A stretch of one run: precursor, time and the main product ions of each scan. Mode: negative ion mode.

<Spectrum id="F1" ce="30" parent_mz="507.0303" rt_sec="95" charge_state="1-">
<mass>59.0140 61.9883 119.0268 121.0298 281.2491 284.9745</mass>
<rel_int>6 11 4 5 5 100</rel_int>
</Spectrum>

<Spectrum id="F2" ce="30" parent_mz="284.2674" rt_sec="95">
<mass>59.0139 66.9977 150.8739 284.2666</mass>
<rel_int>14 9 9 100</rel_int>
</Spectrum>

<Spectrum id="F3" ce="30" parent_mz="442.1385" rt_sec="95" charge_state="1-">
<mass>58.0591 59.0139 61.9882 75.0462 200.8534 251.1878 426.0768</mass>
<rel_int>8 10 100 7 7 7 29</rel_int>
</Spectrum>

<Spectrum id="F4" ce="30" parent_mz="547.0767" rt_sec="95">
<mass>59.0138 61.9211 276.7834 281.0427 537.9455</mass>
<rel_int>100 34 36 42 36</rel_int>
</Spectrum>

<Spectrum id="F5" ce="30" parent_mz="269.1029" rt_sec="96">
<mass>72.9928</mass>
<rel_int>100</rel_int>
</Spectrum>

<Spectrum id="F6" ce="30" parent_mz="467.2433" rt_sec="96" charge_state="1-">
<mass>55.9984 59.0138 87.0088</mass>
<rel_int>9 100 30</rel_int>
</Spectrum>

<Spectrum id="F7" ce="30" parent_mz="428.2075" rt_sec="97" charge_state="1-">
<mass>59.0140 184.7881 371.1347</mass>
<rel_int>100 60 92</rel_int>
</Spectrum>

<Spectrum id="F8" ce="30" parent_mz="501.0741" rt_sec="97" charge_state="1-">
<mass>59.0140 61.9883 99.9770 112.9858 121.0289 284.9743 343.3140 353.0375 361.1347 501.0722</mass>
<rel_int>41 28 26 26 24 54 24 52 35 100</rel_int>
</Spectrum>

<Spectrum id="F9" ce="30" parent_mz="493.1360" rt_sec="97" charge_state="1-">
<mass>59.0139 61.9883 68.9960 112.9855 120.0501 278.8780</mass>
<rel_int>37 17 19 100 11 12</rel_int>
</Spectrum>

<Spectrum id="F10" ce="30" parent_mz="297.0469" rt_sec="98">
<mass>59.0139 172.0427 273.8486 276.8255 297.0496</mass>
<rel_int>27 19 20 23 100</rel_int>
</Spectrum>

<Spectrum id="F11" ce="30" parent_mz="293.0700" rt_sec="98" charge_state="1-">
<mass>59.0139 184.1484 233.1042 293.0698</mass>
<rel_int>37 9 24 100</rel_int>
</Spectrum>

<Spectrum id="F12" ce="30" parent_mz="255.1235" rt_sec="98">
<mass>173.0429</mass>
<rel_int>100</rel_int>
</Spectrum>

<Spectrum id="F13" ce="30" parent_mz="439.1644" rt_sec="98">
<mass>59.0139 121.8362 361.1327 421.1018</mass>
<rel_int>8 5 100 11</rel_int>
</Spectrum>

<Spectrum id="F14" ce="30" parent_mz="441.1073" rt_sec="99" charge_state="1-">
<mass>59.0138 61.9886 225.0081 235.0676 293.0715 357.0144 363.1326 425.0768 426.0799 441.1097</mass>
<rel_int>14 5 10 5 10 18 6 100 7 10</rel_int>
</Spectrum>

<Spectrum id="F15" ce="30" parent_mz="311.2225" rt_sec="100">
<mass>167.0810 311.2214</mass>
<rel_int>47 100</rel_int>
</Spectrum>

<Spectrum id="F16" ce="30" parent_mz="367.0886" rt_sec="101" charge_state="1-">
<mass>51.2210 55.4346 55.8870 100.1685 162.2169 167.4524 179.2529 351.0584 367.0890</mass>
<rel_int>4 4 4 4 4 4 4 10 100</rel_int>
</Spectrum>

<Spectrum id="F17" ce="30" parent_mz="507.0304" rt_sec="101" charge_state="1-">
<mass>55.0164 59.0137 61.9885 87.0091 144.1007 284.9740 285.9739</mass>
<rel_int>4 7 9 4 4 100 5</rel_int>
</Spectrum>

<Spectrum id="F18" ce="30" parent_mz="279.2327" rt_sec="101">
<mass>88.1283 279.2325</mass>
<rel_int>9 100</rel_int>
</Spectrum>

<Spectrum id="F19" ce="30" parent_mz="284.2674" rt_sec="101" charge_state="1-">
<mass>57.0534 59.0137 87.0090 284.2664</mass>
<rel_int>9 18 11 100</rel_int>
</Spectrum>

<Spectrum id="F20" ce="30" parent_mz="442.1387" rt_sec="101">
<mass>55.0316 59.0138 61.9883 239.2011 426.0793</mass>
<rel_int>10 14 33 17 100</rel_int>
</Spectrum>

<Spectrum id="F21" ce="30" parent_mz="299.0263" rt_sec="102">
<mass>59.0138 69.9186 78.8893 87.0093 98.0146 189.1091 217.0028 282.9972 299.0273</mass>
<rel_int>37 15 19 35 18 17 100 41 42</rel_int>
</Spectrum>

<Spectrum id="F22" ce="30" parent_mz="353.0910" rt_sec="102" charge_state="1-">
<mass>59.0138 110.0695 271.2307 293.0687 335.2638 336.8472 346.7836 350.2333</mass>
<rel_int>100 3 4 37 3 3 3 4</rel_int>
</Spectrum>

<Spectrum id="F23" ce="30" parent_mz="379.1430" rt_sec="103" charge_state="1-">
<mass>58.9858 59.0139 191.0802 223.7781 235.8685</mass>
<rel_int>53 100 63 62 59</rel_int>
</Spectrum>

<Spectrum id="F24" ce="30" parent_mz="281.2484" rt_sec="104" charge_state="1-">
<mass>281.1411 281.1808 281.2157 281.2485 281.3115 281.3300</mass>
<rel_int>1 1 4 100 1 1</rel_int>
</Spectrum>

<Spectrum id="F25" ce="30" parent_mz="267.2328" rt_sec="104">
<mass>267.1632 267.1978 267.2327 267.2642</mass>
<rel_int>6 18 100 4</rel_int>
</Spectrum>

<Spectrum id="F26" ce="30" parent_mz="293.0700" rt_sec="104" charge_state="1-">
<mass>59.0139 73.9037 193.1601 233.1048 293.0707</mass>
<rel_int>27 13 15 19 100</rel_int>
</Spectrum>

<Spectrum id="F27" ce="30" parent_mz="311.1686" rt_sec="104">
<mass>138.9201 311.1700</mass>
<rel_int>15 100</rel_int>
</Spectrum>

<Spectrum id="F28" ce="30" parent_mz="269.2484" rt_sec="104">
<mass>65.0898 269.2488</mass>
<rel_int>13 100</rel_int>
</Spectrum>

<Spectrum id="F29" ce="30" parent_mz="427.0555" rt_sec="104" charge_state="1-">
<mass>59.0138 100.1323 112.1390 168.0555 219.0056 367.0908 427.0552</mass>
<rel_int>28 9 9 9 10 18 100</rel_int>
</Spectrum>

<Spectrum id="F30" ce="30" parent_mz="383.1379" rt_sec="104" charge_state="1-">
<mass>59.0138 150.9885 323.1174</mass>
<rel_int>24 100 47</rel_int>
</Spectrum>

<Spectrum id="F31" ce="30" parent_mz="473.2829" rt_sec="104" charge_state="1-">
<mass>59.0136 59.4855 99.0450 154.5221 185.4153 282.1465</mass>
<rel_int>100 20 23 21 21 20</rel_int>
</Spectrum>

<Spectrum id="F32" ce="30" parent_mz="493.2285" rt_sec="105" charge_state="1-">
<mass>59.0139 85.9031 120.8385 208.0527 474.4320</mass>
<rel_int>100 54 47 66 61</rel_int>
</Spectrum>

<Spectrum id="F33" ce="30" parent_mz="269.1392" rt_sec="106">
<mass>105.0815</mass>
<rel_int>100</rel_int>
</Spectrum>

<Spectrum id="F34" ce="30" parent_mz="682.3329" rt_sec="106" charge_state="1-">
<mass>80.3461 122.9093 141.0169 152.7333</mass>
<rel_int>5 5 100 5</rel_int>
</Spectrum>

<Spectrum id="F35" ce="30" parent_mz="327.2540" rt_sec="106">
<mass>59.0138 117.0563 187.2345 327.2569</mass>
<rel_int>59 22 21 100</rel_int>
</Spectrum>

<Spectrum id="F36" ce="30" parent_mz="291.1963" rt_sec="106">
<mass>55.1839 60.5153 61.9678 100.3046 156.5019 170.6291 225.7594 234.3638 291.1989</mass>
<rel_int>88 90 95 83 74 77 77 89 100</rel_int>
</Spectrum>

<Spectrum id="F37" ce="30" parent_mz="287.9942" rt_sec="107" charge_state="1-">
<mass>59.0138 185.9640 195.2126 227.9736</mass>
<rel_int>100 10 8 16</rel_int>
</Spectrum>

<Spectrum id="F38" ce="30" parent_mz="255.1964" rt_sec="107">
<mass>255.0904 255.1231 255.1620 255.1961 255.2321 255.2604</mass>
<rel_int>1 2 1 17 100 1</rel_int>
</Spectrum>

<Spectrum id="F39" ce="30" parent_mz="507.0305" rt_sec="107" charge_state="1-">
<mass>56.9738 61.9883 74.9830 202.7976 271.1047 284.9744 285.9762 358.9956</mass>
<rel_int>3 5 3 3 4 100 4 4</rel_int>
</Spectrum>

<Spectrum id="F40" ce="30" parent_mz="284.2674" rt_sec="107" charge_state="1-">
<mass>59.0137 63.9809 120.0907 267.2419 284.2678</mass>
<rel_int>9 9 9 8 100</rel_int>
</Spectrum>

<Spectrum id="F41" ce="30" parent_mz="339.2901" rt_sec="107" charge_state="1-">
<mass>59.0138 129.0203 322.0167 339.2929</mass>
<rel_int>12 10 13 100</rel_int>
</Spectrum>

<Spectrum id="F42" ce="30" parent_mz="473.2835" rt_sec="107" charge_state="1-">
<mass>52.9202 59.0138 61.9886 152.9957 171.0064 344.1170 356.2932 376.8113</mass>
<rel_int>48 100 48 98 47 38 40 47</rel_int>
</Spectrum>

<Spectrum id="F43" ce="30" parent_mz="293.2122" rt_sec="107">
<mass>59.0138 293.2122</mass>
<rel_int>38 100</rel_int>
</Spectrum>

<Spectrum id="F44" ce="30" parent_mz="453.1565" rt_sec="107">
<mass>50.0383 59.0139 62.9020 138.0907 185.0516 453.1533</mass>
<rel_int>19 55 19 23 20 100</rel_int>
</Spectrum>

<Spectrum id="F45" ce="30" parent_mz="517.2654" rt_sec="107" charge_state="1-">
<mass>59.0138 65.1273 117.8507 143.3937 181.4923 197.8351</mass>
<rel_int>100 43 46 52 45 53</rel_int>
</Spectrum>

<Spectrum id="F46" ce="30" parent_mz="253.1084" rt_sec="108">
<mass>79.9431 171.1393 201.8677 209.1555 234.2923</mass>
<rel_int>20 78 24 100 24</rel_int>
</Spectrum>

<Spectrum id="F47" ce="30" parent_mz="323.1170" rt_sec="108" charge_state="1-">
<mass>60.9488 90.8988 90.9274 150.9887 323.1188</mass>
<rel_int>2 2 2 100 4</rel_int>
</Spectrum>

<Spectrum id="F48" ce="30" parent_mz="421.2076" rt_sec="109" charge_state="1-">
<mass>59.0137 70.0622 77.0472 85.0676 87.0092 94.0222 113.0613 217.9213 350.7487 397.1800</mass>
<rel_int>98 76 82 91 98 87 95 100 81 80</rel_int>
</Spectrum>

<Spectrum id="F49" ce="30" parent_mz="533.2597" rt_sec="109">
<mass>57.0343 87.0093 97.0663 121.1064 191.0787 286.0065 345.9225 390.9137 492.3608</mass>
<rel_int>94 100 96 84 94 86 93 96 95</rel_int>
</Spectrum>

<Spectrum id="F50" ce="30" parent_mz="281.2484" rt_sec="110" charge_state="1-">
<mass>74.9212 281.2486</mass>
<rel_int>2 100</rel_int>
</Spectrum>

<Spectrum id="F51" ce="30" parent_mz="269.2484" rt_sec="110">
<mass>72.9929 269.2487</mass>
<rel_int>16 100</rel_int>
</Spectrum>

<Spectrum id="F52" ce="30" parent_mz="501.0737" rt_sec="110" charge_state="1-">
<mass>59.0139 71.0265 131.0616 163.0337 284.9754 326.8221 353.0372 425.0778 485.0460 501.0725</mass>
<rel_int>67 22 21 48 50 21 77 33 23 100</rel_int>
</Spectrum>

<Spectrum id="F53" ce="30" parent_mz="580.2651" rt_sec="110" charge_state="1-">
<mass>61.9884 145.0498 146.9137 257.2280 301.2176 471.1836</mass>
<rel_int>13 14 11 26 100 13</rel_int>
</Spectrum>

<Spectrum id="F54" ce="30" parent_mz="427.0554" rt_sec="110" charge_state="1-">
<mass>59.0139 93.9936 209.9892 213.1941 367.0940 427.0568</mass>
<rel_int>33 13 15 14 17 100</rel_int>
</Spectrum>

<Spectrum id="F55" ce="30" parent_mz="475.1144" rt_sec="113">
<mass>52.9727 59.0137 277.2160 278.2218</mass>
<rel_int>17 100 78 55</rel_int>
</Spectrum>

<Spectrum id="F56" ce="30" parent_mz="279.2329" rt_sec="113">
<mass>105.0932 129.9088 184.8017 279.2324</mass>
<rel_int>9 10 9 100</rel_int>
</Spectrum>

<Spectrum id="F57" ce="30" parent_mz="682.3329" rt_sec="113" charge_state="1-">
<mass>101.0995 103.0200 123.0217 141.0168</mass>
<rel_int>7 7 8 100</rel_int>
</Spectrum>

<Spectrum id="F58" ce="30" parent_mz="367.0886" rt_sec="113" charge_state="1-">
<mass>61.9887 62.0344 85.0437 166.8938 351.0579 367.0896</mass>
<rel_int>7 8 7 9 13 100</rel_int>
</Spectrum>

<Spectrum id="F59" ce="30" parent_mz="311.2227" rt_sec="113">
<mass>87.9160 311.2234</mass>
<rel_int>22 100</rel_int>
</Spectrum>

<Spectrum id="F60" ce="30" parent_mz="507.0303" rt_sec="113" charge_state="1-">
<mass>59.0139 61.9884 87.0094 130.0449 162.0609 281.2498 284.9742</mass>
<rel_int>7 10 8 6 5 7 100</rel_int>
</Spectrum>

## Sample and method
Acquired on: Thermo Orbitrap ID-X Tribrid
Sample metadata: run type: pooled QC; method: negative mode lipidomics, C18; chromatography: Reversed phase; Thermo Accucore Vanquish C18+ UHPLC (100 x 2.1mm, 1.5um); material: Worms
Data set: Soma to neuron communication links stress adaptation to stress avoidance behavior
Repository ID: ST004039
